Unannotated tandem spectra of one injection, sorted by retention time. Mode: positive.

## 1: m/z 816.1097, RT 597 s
MZ           height %
797.6739     4
653.6505     2
635.6605     2
186.0769     2
184.0725     100
124.9988     3

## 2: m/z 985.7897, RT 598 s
MZ           height %
985.7969     100
982.6285     1
927.8188     2
927.7685     2
927.7350     3
926.6949     11
926.6240     1
925.7180     15
925.6810     35
922.7099     2
903.7469     3
900.7346     4
900.7049     3
898.7532     2
898.7356     7
898.7091     1
870.7086     4
870.6711     2
865.6807     1
849.6775     2
159.1168     1
59.0617      5

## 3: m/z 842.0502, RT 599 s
MZ           height %
827.6949     14
825.6913     31
823.7365     34
601.5331     12
575.5035     26
575.4758     9
573.4647     6
571.4571     17
423.4406     12
422.4406     7
287.2440     6
184.0742     100

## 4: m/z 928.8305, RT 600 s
MZ           height %
928.8199     100
911.7421     1
911.7113     1
910.8622     1
893.6668     1
647.4940     1
646.6021     1
646.4832     1
624.4954     1
623.5013     1
184.0714     3
102.1284     23
102.0918     1
74.0992      2

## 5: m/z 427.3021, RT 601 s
MZ           height %
427.3058     100
409.2967     11
391.2841     11
373.2790     5
355.2715     3
349.2762     19
331.2643     7
293.3042     2
293.2888     2
265.2538     31
263.2502     2
247.2533     2
247.2408     2
185.1188     6
151.1531     6
145.0533     2
127.0396     6
99.0435      2
95.0830      4
83.0864      4
81.0686      3
67.0530      3

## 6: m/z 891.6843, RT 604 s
MZ           height %
891.6880     100
888.8892     1
875.7184     2
875.6846     1
874.7756     1
604.5367     4
603.5356     2
593.4925     1
592.4855     1
577.5070     1
575.5157     2
549.4865     1
89.1154      2
88.1125      15

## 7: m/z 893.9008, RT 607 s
MZ           height %
890.9458     5
876.7572     11
858.7001     8
834.7432     5
834.6216     5
828.6588     7
825.7009     20
578.5291     7
577.5120     10
551.5054     5
549.4864     10
89.1156      35
88.1127      100

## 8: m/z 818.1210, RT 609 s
MZ           height %
730.5844     5
637.6517     3
633.5797     25
573.4771     5
563.4993     9
551.4891     16
547.4925     7
547.4525     16
545.4518     2
392.2904     4
185.0812     11
184.0739     100
86.0981      3

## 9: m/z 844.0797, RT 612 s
MZ           height %
825.7504     5
808.6594     5
659.6077     8
659.5863     9
603.5569     6
577.5293     2
575.5045     14
575.4824     2
573.5153     4
573.4809     7
549.4782     16
547.4583     19
545.4676     18
185.0739     5
184.0728     100
125.0015     4

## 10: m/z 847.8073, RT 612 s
MZ           height %
845.0494     6
830.7303     39
812.7201     8
604.5361     6
602.5211     43
601.5184     19
578.5202     13
577.5175     6
576.5038     91
575.5010     63
574.4892     100
573.4860     71
552.5070     21
551.5022     12
550.4882     81
549.4858     60
548.4745     47
547.4714     29
313.2741     4
264.2403     3
263.2367     6
261.2211     3

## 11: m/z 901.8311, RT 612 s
MZ           height %
898.9303     2
898.8843     2
884.7693     73
883.7634     4
866.7597     6
606.5466     4
605.5416     6
604.5277     80
603.5245     98
602.5171     100
601.5103     78
600.5044     37
599.4988     8
575.4981     3
339.2840     2
264.2416     2
263.2375     2
184.0733     15

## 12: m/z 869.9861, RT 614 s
MZ           height %
855.7593     10
855.7325     15
855.7201     25
852.7067     34
851.7466     34
782.5759     9
685.6092     7
624.5018     4
602.5098     4
601.5159     4
599.5043     23
598.4805     12
587.5046     16
577.5255     4
575.5040     20
574.4751     8
573.5029     12
573.4584     18
571.4784     20
570.4464     16
184.0728     100
125.0007     8

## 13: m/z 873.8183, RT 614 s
MZ           height %
870.9896     8
856.7452     100
838.7373     19
604.5380     6
602.5197     51
601.5187     31
600.5053     88
599.5018     65
578.5204     47
577.5174     33
576.5040     98
575.5007     78
574.4898     62
573.4863     47
339.2894     3
337.2748     4
314.2781     3
313.2745     6
264.2401     4
263.2371     9
262.2250     4
261.2217     8

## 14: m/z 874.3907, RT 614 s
MZ           height %
857.7529     28
856.7480     30
839.7407     4
838.7357     4
604.5414     2
603.5279     10
602.5231     22
601.5138     38
600.5078     80
599.5046     32
579.5266     9
578.5228     23
577.5122     44
576.5065     100
575.5024     58
574.4922     37
573.4888     17
313.2737     2
264.2400     2
263.2366     4
262.2252     2
261.2214     3

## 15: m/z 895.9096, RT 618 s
MZ           height %
892.8439     19
878.7205     20
836.6163     64
827.7117     19
712.6351     42
623.5023     59
598.4908     20
574.4813     15
551.5020     100
550.4930     21
184.0722     30
89.1166      17
88.1127      48

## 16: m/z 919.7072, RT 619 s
MZ           height %
919.7145     78
903.7215     3
615.8983     3
614.8944     47
613.8962     17
577.5099     2
576.5171     2
89.1162      10
88.1129      100

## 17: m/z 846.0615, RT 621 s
MZ           height %
843.0180     5
661.6096     13
660.6033     5
602.5174     4
600.5007     4
575.5256     17
575.4902     18
573.4878     26
549.4794     21
547.4672     7
185.0769     14
184.0718     100

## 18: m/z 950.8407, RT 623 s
MZ           height %
933.7884     75
915.7866     6
677.5510     3
669.5474     2
653.5479     36
651.5333     100
649.5184     3
629.5482     9
627.5276     2
625.5143     4
603.5341     53
601.5168     46
575.5026     3
339.2893     6
337.2725     2
315.2666     4
313.2504     5
297.2591     2
295.2409     2
265.2517     3

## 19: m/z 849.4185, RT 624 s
MZ           height %
847.0597     1
832.7430     2
831.7439     1
604.5340     3
603.5310     4
578.5219     11
577.5175     17
576.5049     69
575.5015     100
552.5054     28
551.5018     41
550.4900     11
549.4858     18
547.4705     2
313.2735     2
263.2363     2
239.2348     2

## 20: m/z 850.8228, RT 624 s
MZ           height %
848.0626     2
833.7432     5
605.5396     4
604.5359     3
579.5245     16
578.5200     15
577.5091     100
576.5059     90
575.5023     27
553.5089     37
552.5055     39
551.4969     28
550.4903     15
549.4818     6
548.4716     2
314.2774     1
313.2723     1
264.2397     2
263.2379     2
239.2354     1

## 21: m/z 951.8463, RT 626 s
MZ           height %
934.7875     100
916.7809     7
678.5537     13
654.5495     23
653.5513     11
652.5358     79
651.5353     31
650.5193     15
649.5158     6
630.5478     49
629.5480     21
626.5185     9
624.5081     5
604.5369     67
603.5299     35
602.5212     14
601.5166     6
578.5165     15
577.5170     9
340.2949     4
339.2906     6
313.2554     7

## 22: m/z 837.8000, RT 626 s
MZ           height %
820.7501     1
592.5377     7
591.5331     2
578.5203     46
577.5187     20
566.5203     11
565.5186     5
564.5049     100
563.5004     48
552.5052     21
551.5057     11
550.4846     16
549.4846     8
538.4888     39
537.4865     22
239.2370     2

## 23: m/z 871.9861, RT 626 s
MZ           height %
868.9163     7
855.7671     5
687.6111     10
686.6002     5
601.5065     11
600.5192     20
600.5021     7
599.5184     10
599.4946     6
598.4969     13
597.4881     5
577.5154     9
576.5363     4
576.5047     7
575.5458     6
575.5047     18
574.4868     25
573.4933     13
185.0784     7
184.0733     100

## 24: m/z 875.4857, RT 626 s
MZ           height %
872.9918     4
858.7615     29
857.7561     7
840.7497     5
604.5355     17
603.5338     13
602.5211     89
601.5172     100
580.5358     2
578.5197     77
577.5165     88
576.5049     85
575.5015     98
574.4890     8
573.4878     7
339.2898     3
313.2743     4
265.2517     4
264.2382     2
263.2368     6
245.2247     2
239.2355     2

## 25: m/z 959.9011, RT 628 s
MZ           height %
901.7762     4
901.7291     7
872.7042     78
844.6927     4
103.1319     12
102.1278     100
88.1128      27

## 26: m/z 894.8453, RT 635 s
MZ           height %
894.8380     100
877.7739     1
877.7162     1
835.6268     8
835.5743     1
834.7697     7
834.7446     3
829.6650     1
711.6245     1
689.6313     1
621.5568     2
578.5203     21
577.5187     11
577.4895     1
573.4759     1
552.5334     2
552.5072     6
551.4976     5
549.4840     2
184.0703     2
88.1131      16
59.0645      2

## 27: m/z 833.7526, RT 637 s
MZ           height %
833.7486     56
816.5774     1
746.5794     2
648.6011     2
605.5444     2
579.5371     2
577.5186     100
576.5266     1
551.5049     49
239.2401     1
184.0698     2

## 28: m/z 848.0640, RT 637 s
MZ           height %
830.7570     9
830.7322     4
830.7014     6
760.6091     4
760.5859     15
663.6384     4
662.6154     22
602.5195     14
601.5311     5
577.5488     10
577.5151     27
576.5054     71
575.5058     100
574.4949     52
573.4852     34
551.5024     27
550.5233     6
550.4891     41
549.4933     77
548.4756     9
547.4715     22
184.0741     26

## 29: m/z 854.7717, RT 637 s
MZ           height %
836.7200     4
819.6850     2
739.6539     4
581.5309     54
580.5281     100
579.5225     75
578.5181     21
577.5223     3
555.5151     24
554.5122     36
553.5044     35
552.5114     17
551.4940     8

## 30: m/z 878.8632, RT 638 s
MZ           height %
876.0033     4
861.7817     14
843.7722     2
607.5549     7
606.5525     6
605.5394     89
604.5364     82
603.5338     32
581.5397     25
580.5363     24
579.5237     100
578.5201     100
577.5140     68
576.5062     33
575.5024     11
340.2917     1
314.2783     1
313.2745     1
266.2557     3
265.2527     4
263.2360     1
239.2366     1

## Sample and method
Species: Mus musculus
Study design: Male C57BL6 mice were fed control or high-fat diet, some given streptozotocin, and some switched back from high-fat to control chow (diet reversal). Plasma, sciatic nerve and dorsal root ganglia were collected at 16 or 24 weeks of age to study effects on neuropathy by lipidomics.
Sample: time: 16 weeks of age; material: sciatic nerve; strain: C57BL/6; treatment: high-fat diet
Title: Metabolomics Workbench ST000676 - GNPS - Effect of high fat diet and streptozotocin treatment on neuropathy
